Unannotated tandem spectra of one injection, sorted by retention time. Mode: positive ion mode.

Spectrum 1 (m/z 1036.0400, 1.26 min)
> 113.0184 <11.9>
> 115.0345 <12.1>
> 175.0357 <11.9>
> 347.9987 <10.9>
> 732.2333 <11.5>
> 743.5407 <7.6>
> 761.0208 <10.9>
> 765.9093 <8.5>
> 783.8714 <7.6>
> 795.8608 <8.9>
> 801.8616 <7.6>
> 808.9587 <10.3>
> 824.2681 <9.5>
> 922.0104 <6.2>
> 930.6611 <8.1>
> 943.9890 <100.0>
> 945.0057 <20.9>
> 946.0101 <12.7>

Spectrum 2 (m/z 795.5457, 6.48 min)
> 117.0954 <9.8>
> 131.0009 <9.8>
> 132.9879 <12.3>
> 170.9753 <13.8>
> 206.0767 <13.0>
> 233.1277 <10.0>
> 234.1821 <13.6>
> 376.9697 <11.5>
> 390.2735 <10.0>
> 405.0154 <11.9>
> 512.0837 <11.9>
> 559.1044 <12.5>
> 609.0580 <13.2>
> 642.9008 <9.6>
> 665.8136 <10.3>
> 746.2053 <11.5>
> 785.5427 <10.7>
> 795.5453 <100.0>

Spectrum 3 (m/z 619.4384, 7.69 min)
> 99.9892 <12.1>
> 119.0220 <10.2>
> 145.0705 <11.3>
> 170.9778 <15.2>
> 267.9223 <11.1>
> 284.8546 <12.5>
> 309.1915 <11.9>
> 310.0695 <11.9>
> 349.2907 <10.4>
> 350.9497 <12.9>
> 389.9750 <12.5>
> 418.8904 <10.7>
> 433.8642 <13.1>
> 491.2999 <11.5>
> 526.8993 <12.9>
> 546.9822 <15.0>
> 617.3673 <12.7>
> 619.4357 <100.0>

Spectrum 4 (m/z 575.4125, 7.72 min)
> 99.8540 <12.7>
> 116.0694 <13.3>
> 135.0013 <11.1>
> 177.0668 <9.9>
> 243.2888 <8.0>
> 280.9926 <8.6>
> 329.0257 <11.3>
> 345.2343 <11.3>
> 348.9898 <11.5>
> 356.7720 <8.6>
> 377.1046 <9.9>
> 384.0541 <13.1>
> 399.2311 <10.9>
> 433.9098 <11.3>
> 462.0974 <8.6>
> 472.9678 <8.3>
> 537.3638 <8.7>
> 575.4136 <100.0>

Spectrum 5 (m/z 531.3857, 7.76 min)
> 135.0014 <10.2>
> 188.0893 <12.2>
> 222.8923 <8.9>
> 228.9879 <12.2>
> 242.8921 <7.4>
> 265.8698 <9.1>
> 326.8586 <9.4>
> 337.1927 <13.1>
> 350.9869 <9.1>
> 383.0225 <9.6>
> 399.9941 <10.2>
> 400.0816 <9.1>
> 413.1168 <8.5>
> 437.1956 <7.8>
> 437.2455 <10.0>
> 454.1325 <9.1>
> 456.6566 <11.8>
> 531.3822 <100.0>

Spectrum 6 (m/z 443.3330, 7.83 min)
> 125.1296 <10.9>
> 135.0012 <10.5>
> 177.0693 <6.4>
> 178.9684 <10.0>
> 184.1729 <11.6>
> 202.9465 <7.5>
> 204.0610 <7.8>
> 219.0035 <7.8>
> 221.1475 <6.9>
> 230.2136 <7.7>
> 299.2542 <8.0>
> 333.1707 <7.5>
> 353.2994 <6.6>
> 355.0428 <7.1>
> 369.3238 <7.8>
> 373.2500 <6.8>
> 422.3228 <8.4>
> 443.3348 <100.0>

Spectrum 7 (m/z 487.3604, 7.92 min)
> 80.9452 <10.6>
> 88.9234 <11.3>
> 109.1031 <11.9>
> 118.0934 <8.8>
> 135.0013 <11.0>
> 162.0442 <10.1>
> 219.9843 <8.6>
> 228.9005 <10.1>
> 237.0135 <7.7>
> 272.0803 <7.5>
> 282.2734 <8.8>
> 318.0840 <9.1>
> 348.0840 <9.7>
> 348.9747 <8.4>
> 371.1599 <7.3>
> 393.0704 <8.0>
> 427.0464 <9.9>
> 487.3576 <100.0>

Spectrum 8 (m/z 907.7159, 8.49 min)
> 162.0490 <7.9>
> 164.9289 <9.4>
> 175.1383 <8.3>
> 177.0455 <9.0>
> 231.1587 <7.2>
> 266.9825 <7.6>
> 301.1072 <7.1>
> 329.1192 <7.2>
> 377.3090 <10.2>
> 400.0614 <9.1>
> 465.3534 <100.0>
> 466.3563 <45.0>
> 466.8870 <8.0>
> 467.4585 <7.2>
> 471.0715 <7.9>
> 562.1586 <7.8>
> 578.5084 <9.7>
> 889.6484 <7.6>

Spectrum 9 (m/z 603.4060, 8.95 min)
> 97.0982 <15.2>
> 108.0831 <13.5>
> 135.1167 <13.5>
> 143.0685 <15.6>
> 175.0304 <16.7>
> 186.1286 <13.2>
> 216.0657 <17.9>
> 225.0878 <13.7>
> 243.2823 <16.2>
> 339.2506 <13.9>
> 357.1698 <13.2>
> 395.3437 <13.7>
> 416.1969 <14.7>
> 420.7230 <13.2>
> 468.9682 <15.0>
> 475.3285 <17.5>
> 601.5439 <18.2>
> 603.4111 <100.0>

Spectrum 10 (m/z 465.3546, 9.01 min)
> 122.9137 <9.2>
> 133.0796 <11.4>
> 140.0694 <7.7>
> 182.1070 <9.4>
> 218.7566 <8.3>
> 261.8817 <8.5>
> 295.1523 <7.2>
> 315.2012 <7.8>
> 353.2256 <16.9>
> 361.8099 <6.9>
> 366.2589 <8.8>
> 389.9239 <8.5>
> 412.9753 <10.0>
> 445.2923 <7.8>
> 457.4172 <7.7>
> 459.3793 <9.6>
> 463.3418 <6.7>
> 465.3571 <100.0>

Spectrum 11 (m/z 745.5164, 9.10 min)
> 107.1228 <14.9>
> 111.1159 <13.5>
> 172.0370 <13.8>
> 175.1380 <13.3>
> 184.0731 <40.5>
> 194.2039 <12.9>
> 195.0019 <12.9>
> 195.9086 <12.9>
> 207.9910 <24.0>
> 239.2309 <17.6>
> 251.2403 <15.6>
> 299.2538 <16.0>
> 325.2718 <100.0>
> 326.2726 <22.4>
> 354.2075 <14.0>
> 452.3158 <14.2>
> 577.5168 <29.6>
> 641.4084 <14.0>

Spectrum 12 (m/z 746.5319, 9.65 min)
> 117.0909 <22.3>
> 175.1298 <19.0>
> 184.0726 <34.4>
> 186.1215 <15.1>
> 195.0007 <31.9>
> 215.1432 <26.2>
> 216.1507 <14.5>
> 233.1765 <18.2>
> 243.1246 <14.3>
> 302.2056 <15.1>
> 302.7138 <16.0>
> 322.2697 <21.5>
> 325.2729 <100.0>
> 326.2732 <32.3>
> 559.5018 <20.0>
> 563.5045 <18.4>
> 744.5012 <17.2>
> 744.6000 <20.3>

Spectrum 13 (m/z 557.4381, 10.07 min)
> 79.0569 <25.5>
> 82.9462 <21.7>
> 135.0059 <20.0>
> 139.0736 <20.0>
> 153.0867 <22.4>
> 183.9518 <19.3>
> 203.1505 <17.9>
> 211.0603 <22.1>
> 242.8454 <17.9>
> 322.9740 <23.4>
> 326.2368 <19.3>
> 429.7949 <18.6>
> 480.4502 <17.6>
> 502.8092 <23.4>
> 515.1783 <21.0>
> 515.3154 <22.4>
> 554.8554 <19.0>
> 557.4379 <100.0>

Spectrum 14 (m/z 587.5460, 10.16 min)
> 139.0785 <11.2>
> 177.1252 <10.6>
> 211.0520 <10.4>
> 212.1161 <13.4>
> 223.9979 <12.6>
> 227.0818 <15.4>
> 251.0552 <12.1>
> 254.8840 <8.8>
> 283.2603 <9.3>
> 284.8078 <11.5>
> 286.8108 <11.0>
> 303.3125 <14.3>
> 335.1845 <11.5>
> 385.1577 <9.7>
> 461.4143 <9.9>
> 574.3617 <9.9>
> 584.3716 <11.9>
> 587.5479 <100.0>

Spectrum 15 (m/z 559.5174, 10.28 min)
> 170.9652 <28.8>
> 176.0687 <27.2>
> 185.8908 <29.8>
> 192.9684 <42.9>
> 209.1275 <26.7>
> 213.1077 <24.1>
> 216.9204 <28.3>
> 243.0753 <35.1>
> 251.1878 <24.6>
> 342.7831 <26.7>
> 354.8603 <37.2>
> 390.3134 <25.1>
> 466.3644 <24.6>
> 511.3246 <32.5>
> 516.3191 <58.1>
> 525.7009 <27.2>
> 546.9089 <25.1>
> 559.5181 <100.0>

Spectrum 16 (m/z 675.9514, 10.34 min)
> 122.9184 <13.3>
> 137.1025 <12.4>
> 157.1276 <15.3>
> 157.1450 <12.6>
> 166.0956 <13.7>
> 215.1608 <19.8>
> 215.1834 <12.6>
> 235.1623 <23.2>
> 270.9773 <13.7>
> 283.2605 <13.9>
> 293.1960 <14.2>
> 325.2749 <100.0>
> 326.2762 <33.4>
> 350.2456 <42.8>
> 350.2960 <12.6>
> 533.4871 <31.3>
> 672.9680 <13.1>
> 675.9579 <54.3>

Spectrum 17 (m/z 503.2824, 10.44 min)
> 106.0678 <11.1>
> 107.0117 <13.6>
> 135.1188 <12.0>
> 166.0487 <13.9>
> 168.0450 <11.3>
> 175.0328 <13.6>
> 184.8817 <13.2>
> 250.8811 <15.1>
> 290.9556 <14.1>
> 357.1880 <17.4>
> 422.3793 <12.2>
> 442.2593 <10.6>
> 457.2768 <27.3>
> 457.3438 <13.4>
> 459.2845 <15.8>
> 501.3396 <29.4>
> 501.3655 <22.8>
> 503.2841 <100.0>

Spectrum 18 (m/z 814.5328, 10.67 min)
> 87.0441 <46.0>
> 155.9234 <11.9>
> 172.9643 <12.7>
> 200.1190 <22.4>
> 201.1268 <11.9>
> 203.1277 <36.3>
> 229.1380 <20.9>
> 233.1797 <12.0>
> 261.1699 <15.4>
> 264.1840 <11.5>
> 316.2044 <12.2>
> 367.2107 <11.7>
> 375.2462 <12.9>
> 475.1233 <11.4>
> 810.9677 <12.2>
> 812.0429 <16.6>
> 812.5512 <14.6>
> 814.5302 <100.0>

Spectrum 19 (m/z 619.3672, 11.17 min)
> 135.0038 <13.5>
> 175.0307 <11.0>
> 176.0664 <10.2>
> 177.0934 <11.0>
> 191.1746 <14.1>
> 249.9383 <10.2>
> 329.2381 <10.6>
> 338.3438 <10.0>
> 343.2245 <21.0>
> 382.2956 <10.6>
> 485.3567 <10.2>
> 554.4468 <11.2>
> 559.3397 <11.6>
> 594.9141 <14.8>
> 616.5878 <32.0>
> 617.4233 <17.3>
> 617.5161 <12.1>
> 619.3698 <100.0>

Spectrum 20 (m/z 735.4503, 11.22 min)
> 135.0036 <15.6>
> 158.9764 <15.3>
> 162.0465 <15.6>
> 175.0347 <14.5>
> 226.9434 <19.0>
> 256.2311 <16.9>
> 265.8501 <14.2>
> 274.1862 <20.1>
> 289.1042 <14.8>
> 320.8696 <15.0>
> 339.0896 <14.2>
> 428.8805 <14.5>
> 541.1950 <16.1>
> 583.7654 <14.2>
> 689.4401 <14.0>
> 698.9464 <15.0>
> 733.4832 <14.8>
> 735.4606 <100.0>

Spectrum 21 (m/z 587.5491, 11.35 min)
> 132.9879 <7.1>
> 135.0049 <6.6>
> 141.0004 <6.6>
> 158.9663 <6.9>
> 163.0022 <8.0>
> 177.0623 <6.9>
> 190.0137 <7.2>
> 190.9080 <7.5>
> 218.9185 <6.3>
> 222.9785 <6.9>
> 226.9466 <6.9>
> 255.0774 <6.9>
> 296.2053 <6.4>
> 337.1235 <8.7>
> 361.6589 <7.6>
> 380.8626 <6.4>
> 545.3519 <6.8>
> 587.5499 <100.0>

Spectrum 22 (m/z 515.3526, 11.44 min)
> 90.9746 <11.2>
> 133.0795 <12.8>
> 135.0042 <17.1>
> 162.0465 <10.4>
> 176.0664 <12.4>
> 177.0350 <10.6>
> 178.0521 <10.6>
> 242.9352 <10.6>
> 252.1868 <12.2>
> 283.2592 <39.6>
> 284.2683 <10.1>
> 303.3120 <10.4>
> 318.9851 <11.7>
> 364.1730 <11.0>
> 435.4015 <10.3>
> 473.2658 <10.8>
> 513.4942 <18.9>
> 515.3528 <100.0>

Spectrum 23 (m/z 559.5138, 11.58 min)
> 134.0186 <9.4>
> 135.0031 <15.8>
> 172.9871 <11.7>
> 175.0403 <10.9>
> 185.9002 <12.0>
> 216.9190 <14.8>
> 241.1097 <9.4>
> 242.8507 <10.4>
> 252.9663 <9.5>
> 400.7242 <9.2>
> 457.2878 <8.9>
> 497.4326 <9.9>
> 500.1364 <15.5>
> 536.8915 <11.7>
> 549.4561 <8.9>
> 551.1395 <9.0>
> 557.4366 <9.7>
> 559.5164 <100.0>

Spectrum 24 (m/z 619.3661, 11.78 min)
> 162.9972 <14.0>
> 254.9730 <13.8>
> 271.1176 <13.4>
> 283.2567 <13.4>
> 284.8683 <16.7>
> 287.8420 <13.8>
> 306.1234 <14.7>
> 326.1836 <12.2>
> 337.9820 <12.5>
> 450.9908 <13.1>
> 481.3099 <13.6>
> 573.3688 <23.8>
> 574.4763 <15.6>
> 615.6158 <15.1>
> 616.5818 <33.9>
> 617.3286 <13.8>
> 617.4182 <15.4>
> 619.3673 <100.0>

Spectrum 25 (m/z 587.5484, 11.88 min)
> 124.0888 <6.4>
> 135.0018 <15.3>
> 162.0516 <7.2>
> 166.0975 <7.5>
> 176.0688 <8.5>
> 180.9042 <7.2>
> 205.0645 <6.4>
> 211.8811 <6.8>
> 216.9191 <10.7>
> 231.0739 <8.9>
> 245.0745 <7.0>
> 257.9074 <7.2>
> 269.1369 <7.2>
> 298.9687 <7.9>
> 330.7800 <6.4>
> 380.8269 <6.8>
> 385.0164 <8.2>
> 587.5457 <100.0>

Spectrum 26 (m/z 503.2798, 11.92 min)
> 96.0919 <17.4>
> 117.0737 <21.4>
> 123.1142 <15.7>
> 134.0190 <16.5>
> 162.0436 <18.8>
> 162.9993 <17.9>
> 177.0666 <15.4>
> 202.9011 <20.5>
> 205.1044 <18.2>
> 252.8752 <16.0>
> 256.2724 <18.2>
> 261.1452 <17.1>
> 301.9529 <17.4>
> 399.2303 <15.1>
> 457.2785 <24.8>
> 461.2939 <15.4>
> 501.3660 <29.6>
> 503.2827 <100.0>

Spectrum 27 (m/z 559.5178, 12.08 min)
> 80.9489 <11.2>
> 90.9757 <10.1>
> 135.9130 <11.8>
> 161.1269 <11.5>
> 162.0518 <10.1>
> 176.0624 <10.6>
> 216.9221 <15.9>
> 226.9535 <9.8>
> 256.1901 <11.2>
> 302.0121 <9.1>
> 320.6885 <9.1>
> 323.9004 <9.1>
> 373.2352 <10.2>
> 395.0756 <9.6>
> 515.3185 <24.9>
> 516.3303 <15.6>
> 556.3769 <17.8>
> 559.5150 <100.0>

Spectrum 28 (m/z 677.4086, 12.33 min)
> 134.9994 <9.6>
> 156.0132 <13.1>
> 160.0339 <8.9>
> 162.0496 <10.6>
> 175.1271 <9.9>
> 176.0671 <14.4>
> 283.1568 <9.8>
> 290.9503 <11.5>
> 312.1846 <9.6>
> 325.2741 <9.2>
> 350.3661 <9.0>
> 408.9223 <11.3>
> 438.9359 <9.0>
> 541.5251 <10.3>
> 551.3325 <10.1>
> 568.7168 <11.7>
> 633.8314 <9.0>
> 677.4063 <100.0>

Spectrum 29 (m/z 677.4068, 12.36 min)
> 152.9609 <12.5>
> 176.0620 <12.5>
> 184.1267 <11.8>
> 200.9686 <13.7>
> 233.1725 <13.7>
> 282.3062 <11.8>
> 301.1998 <11.8>
> 306.1361 <11.6>
> 324.3073 <12.8>
> 336.9873 <11.8>
> 359.1932 <13.5>
> 375.0257 <12.8>
> 385.0510 <14.6>
> 444.0293 <14.8>
> 539.4379 <12.5>
> 631.4044 <12.1>
> 663.4541 <15.1>
> 677.4054 <100.0>

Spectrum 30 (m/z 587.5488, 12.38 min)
> 114.9435 <15.5>
> 139.0690 <9.9>
> 175.9497 <9.9>
> 176.0641 <14.9>
> 213.0145 <11.0>
> 226.9487 <20.7>
> 244.9972 <11.8>
> 308.6920 <10.5>
> 314.8626 <11.6>
> 339.1010 <11.0>
> 342.9077 <11.2>
> 357.1403 <12.2>
> 359.2773 <9.7>
> 383.0187 <12.8>
> 429.2887 <9.9>
> 444.4623 <10.1>
> 489.3017 <11.2>
> 587.5465 <100.0>

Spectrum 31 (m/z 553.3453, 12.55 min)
> 135.0035 <33.0>
> 163.0348 <13.6>
> 200.1271 <15.9>
> 206.1049 <14.6>
> 210.0477 <13.0>
> 211.1873 <15.9>
> 218.9211 <12.7>
> 253.2169 <16.1>
> 283.2661 <14.3>
> 295.2783 <12.3>
> 357.1359 <13.2>
> 383.8978 <14.3>
> 418.9883 <12.3>
> 485.3513 <13.4>
> 550.6257 <100.0>
> 551.3743 <13.2>
> 551.6276 <61.4>
> 553.3472 <44.6>

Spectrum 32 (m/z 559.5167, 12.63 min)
> 107.9826 <11.4>
> 133.1046 <11.9>
> 161.0156 <8.9>
> 162.0590 <8.9>
> 175.0382 <9.1>
> 216.9249 <21.3>
> 226.9534 <15.4>
> 227.9539 <10.7>
> 242.2817 <9.3>
> 268.9641 <9.6>
> 341.7558 <8.9>
> 422.9642 <10.6>
> 489.2480 <9.1>
> 515.3162 <19.6>
> 516.3143 <13.0>
> 542.4301 <9.4>
> 557.5674 <9.6>
> 559.5169 <100.0>

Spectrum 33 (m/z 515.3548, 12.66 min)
> 140.9722 <24.5>
> 158.9650 <22.4>
> 175.0363 <18.9>
> 176.0642 <54.5>
> 176.0976 <14.0>
> 212.1076 <12.6>
> 226.9592 <13.0>
> 229.0875 <12.8>
> 244.9322 <15.1>
> 256.2642 <21.9>
> 257.2669 <20.3>
> 275.3105 <13.0>
> 283.2628 <21.2>
> 284.2601 <15.4>
> 371.1607 <13.5>
> 512.5001 <20.8>
> 513.4146 <31.2>
> 515.3576 <100.0>

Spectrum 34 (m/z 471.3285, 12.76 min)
> 96.8770 <10.7>
> 120.9382 <15.3>
> 135.0109 <23.6>
> 172.1313 <12.2>
> 176.0656 <32.7>
> 177.0668 <10.5>
> 191.0041 <10.3>
> 211.1327 <14.6>
> 270.9733 <10.3>
> 285.1432 <13.4>
> 312.0750 <10.3>
> 318.8008 <11.5>
> 327.1785 <13.4>
> 414.2286 <14.1>
> 429.2885 <13.8>
> 468.4522 <10.5>
> 469.3149 <13.4>
> 471.3326 <100.0>

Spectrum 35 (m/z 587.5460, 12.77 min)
> 135.0033 <9.5>
> 149.0185 <6.5>
> 176.0611 <10.2>
> 176.9923 <6.8>
> 181.9456 <7.8>
> 189.1290 <6.8>
> 226.9513 <11.5>
> 247.0138 <7.7>
> 312.9773 <6.8>
> 374.9142 <6.8>
> 389.2637 <6.6>
> 459.3100 <6.5>
> 519.2654 <7.4>
> 553.3267 <7.4>
> 584.3985 <8.2>
> 585.0234 <8.6>
> 585.5157 <8.0>
> 587.5434 <100.0>

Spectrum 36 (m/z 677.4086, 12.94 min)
> 90.9784 <12.5>
> 123.9428 <19.6>
> 134.9989 <13.0>
> 162.0490 <13.0>
> 216.9168 <15.0>
> 226.9257 <12.3>
> 270.9789 <22.5>
> 283.2613 <14.3>
> 309.2786 <13.0>
> 309.9782 <15.8>
> 319.2088 <12.7>
> 348.2509 <13.8>
> 496.4417 <14.5>
> 524.5777 <12.5>
> 551.3244 <15.6>
> 632.3936 <14.5>
> 675.4315 <12.7>
> 677.4039 <100.0>

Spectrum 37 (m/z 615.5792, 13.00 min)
> 158.9658 <5.6>
> 159.9706 <6.5>
> 162.0476 <8.4>
> 170.9076 <6.2>
> 196.9900 <7.8>
> 201.0113 <6.2>
> 216.9258 <10.5>
> 269.9859 <7.4>
> 270.9699 <7.3>
> 276.9219 <6.6>
> 293.7945 <5.8>
> 345.2601 <6.8>
> 352.9635 <9.0>
> 384.9740 <7.0>
> 408.9252 <5.9>
> 577.1516 <7.2>
> 582.3545 <6.2>
> 615.5821 <100.0>

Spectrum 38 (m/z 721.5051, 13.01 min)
> 157.1022 <17.6>
> 158.9690 <20.3>
> 162.0529 <17.0>
> 167.9758 <18.2>
> 176.0691 <15.5>
> 203.1279 <15.8>
> 226.9491 <37.3>
> 242.2820 <16.1>
> 310.3075 <18.8>
> 450.8593 <15.5>
> 458.3275 <22.4>
> 491.2733 <21.2>
> 495.8265 <17.6>
> 519.2701 <16.1>
> 555.1813 <17.9>
> 685.4366 <100.0>
> 718.4688 <15.8>
> 719.4637 <20.6>

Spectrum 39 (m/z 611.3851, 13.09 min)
> 158.9658 <36.1>
> 162.0551 <41.0>
> 191.9645 <47.2>
> 199.9563 <43.1>
> 200.9517 <68.1>
> 226.9549 <88.2>
> 233.1737 <43.1>
> 270.9805 <80.6>
> 336.9281 <85.4>
> 340.9564 <45.1>
> 342.8701 <44.4>
> 360.9831 <45.1>
> 470.9693 <42.4>
> 548.9891 <37.5>
> 559.5944 <40.3>
> 565.5639 <72.9>
> 609.4272 <43.8>
> 611.3900 <100.0>

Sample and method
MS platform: maXis
Study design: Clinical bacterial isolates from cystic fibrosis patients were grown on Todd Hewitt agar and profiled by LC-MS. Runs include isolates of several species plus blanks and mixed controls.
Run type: blank
Dataset: CF Strains Todd Hewitt Agar
